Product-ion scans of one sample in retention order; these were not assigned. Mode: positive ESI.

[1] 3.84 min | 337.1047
strong (>30%): 82.027 193.089 195.033 238.129 245.035 280.168 293.183 294.904 297.919 335.135 335.172

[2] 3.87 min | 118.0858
strong (>30%): 118.085
medium (5-30%): 86.501 86.792 100.143 111.136

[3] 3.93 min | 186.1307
strong (>30%): 108.086 116.950 151.976 152.069 163.110 181.126
medium (5-30%): 153.059 170.097

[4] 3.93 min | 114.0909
strong (>30%): 114.089
weak (<5%): 75.011

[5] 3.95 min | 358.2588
strong (>30%): 358.258
medium (5-30%): 95.086 99.084 101.921 104.110 105.033 109.099 121.103 127.073 127.106 135.121 151.152 162.019 163.080 184.074 195.103 197.153 220.932 269.178 278.215 279.121 296.193 300.185 320.665 340.250 353.142 356.240 356.290

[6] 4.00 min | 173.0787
strong (>30%): 114.087 132.003 146.970 173.080

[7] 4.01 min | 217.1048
strong (>30%): 152.896 160.083 175.111 175.954 188.122 199.913 217.105
medium (5-30%): 201.014
weak (<5%): 170.889

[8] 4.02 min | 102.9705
strong (>30%): 79.017 88.025 97.028 99.026 100.031 102.971

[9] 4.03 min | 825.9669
strong (>30%): 149.096 155.065 163.080 204.152 227.930 245.891 247.934 263.897 293.087 326.002 357.898 370.898 380.249 385.199 402.123 417.256 467.919 563.193 613.356 634.303 693.954 725.145 758.178 789.219 793.274 822.017 824.367 825.964

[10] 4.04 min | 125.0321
strong (>30%): 102.029 113.976 125.032

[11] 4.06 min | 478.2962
strong (>30%): 82.955 109.064 143.115 157.099 177.114 243.119 258.173 322.173 323.920 324.124 339.227 366.345 372.209 374.987 377.219 380.325 381.315 391.196 392.841 398.346 398.388 419.162 423.255 435.211 441.111 444.164 478.291
medium (5-30%): 273.026

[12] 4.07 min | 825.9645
strong (>30%): 825.960
medium (5-30%): 136.074 228.110 245.940 263.164 263.906 268.069 315.905 322.033 342.141 371.120 395.098 446.850 465.299 468.160 469.128 490.921 527.060 551.115 559.924 565.207 583.225 584.931 595.818 735.928 757.193 772.001 779.115

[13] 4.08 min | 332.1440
strong (>30%): 149.059
medium (5-30%): 82.069 105.035 117.072 130.046 149.095 167.074 195.130 240.075 245.047 251.068 264.957 269.040 288.957 296.158 297.172 301.112 329.204

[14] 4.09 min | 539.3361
strong (>30%): 89.060 91.075 99.039 102.067 111.070 124.079 133.086 141.053 143.110 153.086 173.080 174.087 177.112 188.100 199.124 205.036 230.145 233.067 252.156 265.161 281.003 290.791 307.155 340.136 393.203 464.254 507.488 534.346

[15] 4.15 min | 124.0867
strong (>30%): 86.988 88.024 100.037 106.949 107.072 109.037 124.088

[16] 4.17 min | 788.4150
strong (>30%): 271.206 272.209 288.230 289.233 293.188
medium (5-30%): 159.119 197.135 200.197 207.065 253.199 307.235 311.197 311.248 321.320 335.084 356.234 358.199 364.168 385.902 444.160 526.271 563.380 661.383 679.366 696.323 698.652 713.256 785.248

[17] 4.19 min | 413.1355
strong (>30%): 142.936 144.933 161.103 266.987 271.161 369.243
medium (5-30%): 148.986 160.946 198.024 214.203 233.225 253.189 256.067 270.735 309.928 311.220 353.156 375.084 393.267

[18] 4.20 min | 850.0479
strong (>30%): 181.951 207.065 210.091 232.922 236.999 254.970 298.909 338.166 340.829 351.164 368.143 428.955 436.942 471.966 477.280 485.300 501.933 505.180 517.181 532.070 563.845 563.977 604.184 725.022 808.000 808.969 809.007 850.052

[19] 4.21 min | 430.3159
strong (>30%): 227.133 389.209 430.313
medium (5-30%): 95.085 133.083 135.112 145.045 155.072 158.908 173.081 175.109 204.129 209.127 209.184 243.125 245.134 246.147 251.191 260.908 281.160 328.137 349.215 360.996 376.243 387.176 389.181 407.282 413.213

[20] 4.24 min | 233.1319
strong (>30%): 105.072 106.036 167.957 203.088 208.946

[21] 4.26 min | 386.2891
strong (>30%): 386.290
medium (5-30%): 85.025 85.122 123.113 123.131 133.097 135.116 144.099 151.076 157.114 189.110 189.159 203.133 207.165 252.134 255.119 260.915 261.136 309.203 340.987 342.045 353.205 358.850 369.273 371.205 384.229
weak (<5%): 333.303

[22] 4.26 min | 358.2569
strong (>30%): 81.074 88.991 338.868 358.258
medium (5-30%): 97.065 149.023 163.086 202.112 241.074 241.908 281.167 288.923 330.959 333.002 340.220 352.178

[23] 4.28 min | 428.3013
strong (>30%): 221.153 289.176 428.299
medium (5-30%): 145.053 182.088 229.042 248.056 259.206 262.175 275.199 279.024 349.189 351.179 360.158 394.217 396.229
weak (<5%): 179.194

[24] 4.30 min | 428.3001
strong (>30%): 428.296
medium (5-30%): 93.067 101.058 127.111 144.101 145.048 159.056 169.041 169.087 207.176 211.129 225.188 233.152 286.182 309.210 321.192 339.044 358.232 359.174 365.155 367.019 368.200 399.341 403.891 408.852 411.364 414.244 425.441

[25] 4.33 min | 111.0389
strong (>30%): 87.002 98.015 99.014 109.035

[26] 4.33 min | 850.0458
strong (>30%): 137.061 164.094 175.988 207.071 245.938 254.970 261.136 309.903 319.935 320.889 356.823 385.152 388.820 415.240 446.942 493.276 521.947 523.943 541.918 543.966 619.129 656.346 711.224 806.361 808.011 809.020 836.897 850.048

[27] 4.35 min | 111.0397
strong (>30%): 87.004 88.023 96.008 97.028 99.010

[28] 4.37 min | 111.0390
strong (>30%): 79.020 97.028 98.510 99.012
weak (<5%): 101.694

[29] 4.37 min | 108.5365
strong (>30%): 87.005 98.513
medium (5-30%): 88.026 90.948 97.515

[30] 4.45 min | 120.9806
strong (>30%): 102.104 111.039

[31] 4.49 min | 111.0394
strong (>30%): 88.020 96.008 98.512 99.531
medium (5-30%): 81.610 81.842

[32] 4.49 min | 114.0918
strong (>30%): 114.090
weak (<5%): 80.888

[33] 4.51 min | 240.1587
strong (>30%): 107.047 136.123 155.174 167.071 172.084 195.139 230.099
medium (5-30%): 165.127 211.132 221.186 228.958

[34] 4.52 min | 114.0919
strong (>30%): 114.091
medium (5-30%): 113.514 114.240 114.263
weak (<5%): 114.174

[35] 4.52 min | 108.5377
strong (>30%): 98.512 106.515
medium (5-30%): 98.538 98.632 98.986

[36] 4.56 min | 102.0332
strong (>30%): 79.020 83.087 88.026 97.029
medium (5-30%): 88.065

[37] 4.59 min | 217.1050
strong (>30%): 81.074 124.041 211.043 217.106
medium (5-30%): 158.966

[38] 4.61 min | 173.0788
strong (>30%): 99.045 114.093 130.963 146.079 167.954 173.081
medium (5-30%): 107.064 150.014

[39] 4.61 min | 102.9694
strong (>30%): 79.018 88.024 90.524
medium (5-30%): 88.091 99.527

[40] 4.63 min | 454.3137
strong (>30%): 102.063 119.086 133.113 140.068 142.937 145.045 145.937 160.833 183.076 198.922 251.194 293.125 294.215 301.147 301.972 314.145 331.209 342.876 354.199 384.879 410.143 413.096 414.131 415.155 415.888 421.261 430.871 454.315

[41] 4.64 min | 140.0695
strong (>30%): 96.077 102.971 120.977 140.069

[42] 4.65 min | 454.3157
strong (>30%): 123.045 161.136 203.122 230.929 261.075 263.090 302.155 313.803 321.199 330.927 368.838 412.878 413.261 416.148 436.252 437.474 454.318
medium (5-30%): 181.948 249.075 270.977 337.268 337.907 396.993 397.243 415.153

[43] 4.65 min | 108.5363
strong (>30%): 90.944 97.992

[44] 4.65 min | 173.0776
strong (>30%): 140.014 149.941 150.010 169.916 173.074
medium (5-30%): 156.962 157.084 159.008

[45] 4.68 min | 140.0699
strong (>30%): 97.026 120.989 140.067
medium (5-30%): 102.971

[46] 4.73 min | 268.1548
strong (>30%): 102.070 125.091 225.002 229.123 232.897 233.110 250.986 252.080 264.886 268.156
medium (5-30%): 93.071 132.987 251.200

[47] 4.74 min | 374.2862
strong (>30%): 109.066 374.290
medium (5-30%): 135.053 144.104 173.131 195.172 196.847 297.206 298.208 315.224 331.216 340.019 340.242 351.940 355.263 357.259 359.193 371.151

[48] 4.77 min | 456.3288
strong (>30%): 456.332
medium (5-30%): 80.062 99.080 105.072 121.101 127.118 133.087 143.084 145.050 145.067 152.148 168.813 179.146 204.121 234.055 240.242 249.150 250.929 252.974 259.209 261.056 305.207 307.225 365.284 365.349 416.160 419.024 422.735

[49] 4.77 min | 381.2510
strong (>30%): 140.075 142.028 200.065 211.066 240.232 268.861 276.999 294.962 317.983 323.247 337.019 381.248
medium (5-30%): 269.063 340.866 358.124 363.315 378.371

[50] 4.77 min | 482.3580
strong (>30%): 151.107 262.209 345.218 365.276 399.254 440.852
medium (5-30%): 201.158 259.885 263.222 275.054 307.268 309.270 325.668 338.111 360.818 365.212 366.276 370.772 381.020 381.249 439.139 439.193 465.149 467.326 479.253

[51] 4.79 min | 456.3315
strong (>30%): 85.027 85.047 97.065 140.064 161.136 217.199 225.005 253.221 456.332
medium (5-30%): 162.101 189.113 199.150 222.934 255.787 261.133 265.041 267.877 273.102 277.214 290.947 323.208 353.149 381.082 411.332 414.268 422.400 423.242 439.230

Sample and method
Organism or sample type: Homo sapiens
Instrument: maXis
Time: week 0.5
Clinical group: healthy
Material: skin swab, Armpit
Treatment: personal products before study
Method: C18 positive ESI, maXis Q-TOF
Study: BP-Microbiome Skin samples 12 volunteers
